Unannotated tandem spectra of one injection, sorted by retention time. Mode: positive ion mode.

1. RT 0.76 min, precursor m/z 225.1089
95.0828:56 105.0339:95 105.9337:56 108.0477:81 111.9812:79 117.9798:53 125.9823:39 136.9500:51 143.9586:37 149.0897:44 161.9741:49 162.0544:72 166.0382:70 172.9553:63 179.0652:49 183.0113:74 183.9497:37 184.9673:79 189.1184:37 195.7774:88 206.0791:213 206.1159:67 208.1017:37 219.2462:67 221.0069:46 225.1117:999

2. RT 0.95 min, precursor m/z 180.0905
122.0462:75 126.0963:54 127.0529:54 145.0149:58 146.0621:73 147.0209:52 149.0010:97 152.9921:54 162.0780:65 166.0631:58 171.0846:633 171.8805:47 173.0500:86 175.0271:34 177.0432:37 180.0901:999

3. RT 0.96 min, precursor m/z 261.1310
83.0873:53 84.0397:46 85.0646:97 97.0877:30 125.0956:58 143.1031:168 144.9961:30 155.0382:40 156.0112:40 157.0159:45 162.0840:73 171.0850:559 173.0796:41 180.0911:999 181.0538:51 182.0874:43 196.0170:36 199.0645:125 200.0477:40 201.9910:41 217.0753:201 218.0772:33 218.9897:36 219.0957:63 243.0330:36 261.1287:903

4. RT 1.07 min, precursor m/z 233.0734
105.0365:360 153.0695:291 179.0035:383 197.0149:279 210.9465:325 211.0583:256 215.0283:999 220.0241:372 231.0060:221

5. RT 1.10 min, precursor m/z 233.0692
77.0384:394 101.0186:394 105.0380:999 137.0635:424 149.0875:454 159.0208:272 176.9828:287 180.0896:394 191.9427:333 197.0028:363 205.0183:287 207.0445:530 209.0296:711 209.0646:802 215.0099:333 228.9718:242 229.1278:651

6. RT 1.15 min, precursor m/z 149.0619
77.9969:26 98.9941:19 105.0329:180 116.0132:20 133.0962:23 135.1001:15 137.0419:25 144.9618:22 146.0309:31 149.0595:999

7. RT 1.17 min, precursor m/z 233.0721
105.0332:999 115.0737:176 168.9260:231 179.0006:253 181.0146:286 181.0415:384 197.0177:659 209.0679:362 215.0186:209 217.0634:231 226.1469:220

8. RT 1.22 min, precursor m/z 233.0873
83.0885:550 160.9816:391 161.9956:246 165.0171:521 180.0058:290 184.9984:434 197.0157:550 209.0650:999 215.0036:348 215.0267:652 217.0375:290

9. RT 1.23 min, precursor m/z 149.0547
84.9600:131 105.0336:999 106.0377:107 116.9663:78 126.0450:267 134.0138:136 140.9527:82 146.0338:155

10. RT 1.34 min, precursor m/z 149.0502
84.9580:57 105.0334:999 115.0172:57 119.0845:89 122.0202:64 134.0423:176 140.9484:70

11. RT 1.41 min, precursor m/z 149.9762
98.9990:86 100.0241:53 105.0333:761 106.0254:188 117.0130:76 122.0070:112 123.9888:129 126.9712:66 132.0004:79 132.9711:96 133.9311:73 135.1034:277 139.0493:86 146.0213:92 149.9771:999

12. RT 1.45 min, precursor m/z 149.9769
77.0374:100 95.0522:30 105.0327:256 115.0088:43 118.9396:61 132.0034:43 149.9769:999

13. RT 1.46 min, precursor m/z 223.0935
102.9714:78 112.0406:63 119.9638:52 133.0986:50 136.9299:120 137.0837:48 149.1006:54 164.1134:63 169.0845:41 197.0115:59 198.1386:78 203.0694:52 204.1158:59 205.0855:57 207.1409:104 211.0916:54 215.0235:46 216.9682:63 223.0974:999

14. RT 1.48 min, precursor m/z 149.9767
81.0697:43 105.0334:359 106.0383:93 118.9940:41 126.0446:49 132.0073:74 134.9506:49 135.1053:82 138.9506:36 143.0379:38 149.9776:999

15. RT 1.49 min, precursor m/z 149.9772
80.9468:53 84.9599:42 86.0104:59 88.0159:59 92.0604:46 95.0651:40 105.0340:401 119.9643:51 127.0023:38 132.0002:53 133.0679:57 135.1046:53 149.9766:999

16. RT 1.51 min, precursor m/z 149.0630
105.0330:110 122.0196:51 132.0006:21 138.0451:48 143.0347:20 149.0593:999

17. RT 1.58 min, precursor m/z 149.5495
105.0331:999 106.0368:834 108.9883:233 113.0184:242 120.9436:242 123.0203:233 131.0489:310 132.0056:204 135.0972:223 137.0315:213

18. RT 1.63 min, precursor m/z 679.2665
212.0894:51 223.0969:80 233.1582:52 244.0905:31 329.9688:52 337.1030:522 338.1085:148 347.0097:36 364.6577:34 365.0718:36 365.1374:999 366.1393:233 367.1401:64 383.0695:41 389.0400:34 393.9992:31 419.1603:41 426.9265:50 470.0553:33 472.1684:55 485.4438:28 489.1157:28 553.6057:40 556.9471:31 562.1161:40 577.0994:37 586.1160:42 631.9937:29

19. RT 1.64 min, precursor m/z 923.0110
229.9211:71 238.9546:69 245.9350:54 247.9308:141 250.9100:98 259.9357:43 266.9321:51 299.9301:42 319.9347:88 321.9279:102 341.9367:68 342.9165:49 431.9510:54 433.9448:89 451.9565:37 453.9505:125 545.9551:68 565.9647:162 566.9537:103 655.9747:38 657.9730:75 675.9896:57 677.9762:420 678.9645:57 789.9908:643 790.9987:71 808.0034:52 923.0144:999

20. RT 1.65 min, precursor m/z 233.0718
105.0315:999 106.0351:223 123.0398:182 160.9926:190 179.0089:165 197.0096:157 198.9259:206 209.0278:165 209.0611:413 215.0232:421

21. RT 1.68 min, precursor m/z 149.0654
77.0377:174 90.9788:155 105.0322:999 122.0161:206 125.0975:219 128.8625:174

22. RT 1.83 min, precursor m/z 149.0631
77.0372:183 86.0068:106 86.0178:142 95.0436:142 105.0321:999 131.0872:148 135.0987:171

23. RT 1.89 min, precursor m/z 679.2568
153.9881:40 177.0083:34 197.0094:35 250.9983:49 254.0759:51 282.0373:34 285.0640:54 293.1371:47 313.9507:52 328.0311:40 333.0101:49 337.1046:886 338.1120:59 339.1055:56 343.1568:44 350.9667:61 358.8987:37 365.0821:47 365.1374:999 366.1439:293 367.1475:39 423.1015:40 433.9456:37 482.4212:44 539.0701:42 551.1084:37 555.0042:37 590.1686:37

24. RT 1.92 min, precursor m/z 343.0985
85.0240:53 95.0884:72 105.0325:297 106.0356:51 123.0478:56 126.9709:60 135.0433:51 137.0625:53 149.0615:109 163.0764:999 164.0808:170 178.9974:56 180.9992:56 181.0488:114 185.0783:86 212.9163:56 212.9835:53 213.0412:63 249.0794:77 255.8476:49 290.9545:72 291.1074:58 293.0713:49 299.0480:114 321.0030:58 341.0990:77 341.1534:44 341.1991:51

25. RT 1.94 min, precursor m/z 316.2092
102.0895:17 105.0332:122 115.0407:17 128.1075:11 143.1065:13 148.1666:11 149.0592:999 150.0636:116 151.0640:11 169.0531:11 176.9577:12 179.0404:14 181.0502:12 183.1048:11 215.0211:16 215.0571:11 247.0140:14 248.9304:12 257.0460:11 259.1159:35 281.1062:11 293.0472:13

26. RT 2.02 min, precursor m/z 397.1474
121.1004:91 125.0015:66 140.0693:91 153.0568:100 160.9888:85 169.0754:125 197.0092:91 213.0054:113 229.1053:66 234.0804:66 235.0941:122 241.8324:81 243.0654:100 249.0198:63 281.1042:81 283.1234:75 285.0627:88 307.1173:97 321.1126:69 339.1128:69 347.1014:75 353.1006:78 363.1461:78 366.1093:119 367.0227:119 368.1565:100 395.3148:116 397.1470:999

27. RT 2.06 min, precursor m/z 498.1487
87.0428:51 133.0492:144 153.0546:192 170.0536:59 178.0629:80 181.0875:42 185.0811:999 186.0825:173 197.0792:56 209.0783:69 223.0062:55 223.0563:61 227.0888:144 251.1282:47 252.1315:42 259.0576:101 263.0853:68 268.0673:58 281.1023:130 299.1147:45 317.0822:116 317.1222:124 369.1122:45 403.0902:44 432.1201:47 471.1134:53 495.1507:59 498.1497:540

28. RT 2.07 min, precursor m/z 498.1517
115.0425:87 133.0492:257 154.0607:135 167.0703:66 185.0809:999 186.0887:122 203.0177:61 209.0779:135 219.0600:57 227.0429:55 227.0874:137 231.0910:55 251.1285:113 266.1293:61 281.0957:66 285.9695:61 317.0834:85 317.1270:115 340.0918:54 345.0781:57 347.1343:55 400.6508:54 403.0893:72 423.0319:57 494.9474:59 495.1517:61 496.1563:57 498.1476:748

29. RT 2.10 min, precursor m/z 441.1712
123.0416:61 162.0770:52 179.0087:97 184.0729:54 185.0457:50 192.9881:81 205.0721:50 215.0331:52 218.0700:74 225.0474:65 229.0792:50 238.8705:50 241.1496:81 251.1185:54 303.0434:67 310.0428:63 313.0515:50 327.0330:74 334.0878:52 362.1240:59 380.1189:61 394.4011:110 399.0668:61 418.4527:70 421.1975:52 425.1355:61 426.3415:52 441.1696:999

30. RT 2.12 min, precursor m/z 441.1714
150.0618:76 160.9934:64 173.0293:99 179.0016:55 195.0961:61 197.0168:82 201.0065:58 203.0399:82 233.0427:105 239.0855:64 239.9495:64 242.9957:61 244.1009:79 265.0231:111 279.0946:61 301.0435:87 307.0752:61 315.1051:58 322.8991:64 339.9601:90 345.0398:82 355.9337:64 365.0658:82 367.1042:99 403.8249:61 410.4283:93 439.1746:61 441.1751:999

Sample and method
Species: Homo sapiens
Mass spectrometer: maXis
This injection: material: feces
Dataset: Danone fermentation study
MassIVE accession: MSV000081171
